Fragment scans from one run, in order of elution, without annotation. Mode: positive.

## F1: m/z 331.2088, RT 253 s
Other peaks (<15%): 280.1523 271.0611 258.0922 241.0966 224.1114 171.1183 163.0291 119.0882 107.0480 86.0980 84.0827. Main peaks (>15%): 331.2110 329.1938.

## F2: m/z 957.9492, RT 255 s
Main peaks (>15%): 488.2500 430.2310 403.1805 389.1828 385.1730 375.1869 357.1777 304.1137 286.1039 268.0920 261.1221 233.1284 189.0869 159.0931.

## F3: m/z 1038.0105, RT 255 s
Other peaks (<15%): 1029.4976 968.9777 729.8116 373.2801 260.1937 234.1342 215.1383 110.0722 86.0985. Main peaks (>15%): 1038.0120 1028.9945 1028.5094 331.1513 235.1197.

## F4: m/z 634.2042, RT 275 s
Other peaks (<15%): 603.2734 554.2461 539.2462 538.2333 534.2251 520.2765 518.2234 478.1916 462.2049 339.1353 338.1185 120.0782. Main peaks (>15%): 537.2407 536.2362.

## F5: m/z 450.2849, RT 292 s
Other peaks (<15%): 448.2875 395.2867 253.1907 161.1340 159.1174 152.0768 145.1040 144.1035 131.0875 107.0868. Main peaks (>15%): 450.2848 447.2833 151.0757.

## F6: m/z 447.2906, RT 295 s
Other peaks (<15%): 445.2624 285.1844 151.0757 137.0489 131.0886 86.0999. Main peaks (>15%): 447.2928.

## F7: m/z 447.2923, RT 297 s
Other peaks (<15%): 445.2544 173.1329 161.1325 151.0748 145.1058. Main peaks (>15%): 447.2927.

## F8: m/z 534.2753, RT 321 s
Other peaks (<15%): 531.3649 529.2701 484.2684 481.2526 467.2513 463.2424 429.2337 411.2225. Main peaks (>15%): 511.2615 483.2625 466.2581 465.2527 448.2436 447.2431.

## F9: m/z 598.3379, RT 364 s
Other peaks (<15%): 595.3529 578.3526 462.2653 356.2674 209.0614 191.0534 163.0588 161.1322 146.0578. Main peaks (>15%): 577.3412 355.2641 208.0606 190.0498 162.0556.

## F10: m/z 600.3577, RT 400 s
Other peaks (<15%): 596.3554 580.3372 579.3501 577.2257 575.3220 575.2829 565.3082 560.3295 559.3386 557.2743 547.2971. Main peaks (>15%): 595.3495 578.3470 577.3416.

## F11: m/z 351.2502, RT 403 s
Other peaks (<15%): 325.2140. Main peaks (>15%): 351.2505.

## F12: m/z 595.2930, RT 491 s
Other peaks (<15%): 580.2689 536.2777. Main peaks (>15%): 595.2930 535.2689.

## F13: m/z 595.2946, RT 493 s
Other peaks (<15%): 566.2564 536.2728 463.2527 462.2593. Main peaks (>15%): 595.2939 535.2723.

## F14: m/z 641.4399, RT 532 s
Other peaks (<15%): 117.0924. Main peaks (>15%): 641.4385.

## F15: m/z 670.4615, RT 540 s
Other peaks (<15%): 447.2916 117.0927. Main peaks (>15%): 670.4557.

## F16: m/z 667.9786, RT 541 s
Main peaks (>15%): 665.4814 665.4225 255.1565 117.0919.

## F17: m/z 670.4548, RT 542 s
Other peaks (<15%): 608.6296 563.3676 505.3293 117.0904. Main peaks (>15%): 670.4597.

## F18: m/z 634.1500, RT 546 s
Main peaks (>15%): 634.1511 361.0276 359.0623 358.0664 357.0689 356.0698 301.0607 299.0578 287.0108 285.0074 227.0385 225.0632 224.0650 223.0634.

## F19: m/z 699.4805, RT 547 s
Other peaks (<15%): 697.4144 680.4664 679.4636 447.2935 438.2870 409.7719 409.2703 389.2485 313.2093 233.1761 186.1255 175.1318 117.0911. Main peaks (>15%): 699.4775.

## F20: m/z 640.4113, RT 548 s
Other peaks (<15%): 637.4223 617.9114 617.4092 87.0461. Main peaks (>15%): 640.4097.

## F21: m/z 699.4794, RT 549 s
Other peaks (<15%): 679.4697 621.4105 563.3713 505.3341 496.3269 447.2977 438.2900 409.2637 389.2531 233.1722 175.1319 117.0920 99.0830. Main peaks (>15%): 699.4780.

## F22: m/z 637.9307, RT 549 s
Main peaks (>15%): 636.1471 635.1493 634.4114 617.9121 617.4058 203.1261 87.0458.

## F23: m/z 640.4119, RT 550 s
Other peaks (<15%): 638.3918 617.9059 617.4127 203.1292 87.0459. Main peaks (>15%): 640.4095.

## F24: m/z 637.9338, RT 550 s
Main peaks (>15%): 635.1533 617.9191 617.4058 309.2766 203.1285 87.0445.

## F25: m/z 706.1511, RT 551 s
Other peaks (<15%): 704.4805 621.4218 584.4001 505.3405 496.3310 467.8117 467.3160 447.2914 438.2844 409.2713 389.2547 380.2535 233.1724. Main peaks (>15%): 706.1505.

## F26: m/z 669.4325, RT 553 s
Other peaks (<15%): 647.4231 646.9228 646.4339 617.3978 203.1294 87.0454. Main peaks (>15%): 669.4323.

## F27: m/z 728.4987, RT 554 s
Other peaks (<15%): 726.1707 725.8230 725.4949 725.1525 724.8134 706.8174 186.1228 117.0908. Main peaks (>15%): 728.5024.

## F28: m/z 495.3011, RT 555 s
Other peaks (<15%): 158.9649. Main peaks (>15%): 495.3008.

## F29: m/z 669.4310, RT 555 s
Other peaks (<15%): 667.4346 647.4303 646.9346 646.4339 457.2775 341.1975 203.1315 200.1198 87.0459. Main peaks (>15%): 669.4307.

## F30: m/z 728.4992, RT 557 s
Other peaks (<15%): 726.5190 726.1645 725.8226 725.4849 725.1443 706.4849 505.3339 447.2871 429.2817 389.2494 186.1234 117.0943. Main peaks (>15%): 728.4987.

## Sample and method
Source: Mus musculus
Mass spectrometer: maXis
Preparation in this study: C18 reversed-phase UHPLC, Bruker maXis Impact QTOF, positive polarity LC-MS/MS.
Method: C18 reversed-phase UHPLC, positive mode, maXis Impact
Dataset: SEED - Role of type I and type II natural killer T (NKT) cells in NASH (Non-alcoholic steatohepatitis)
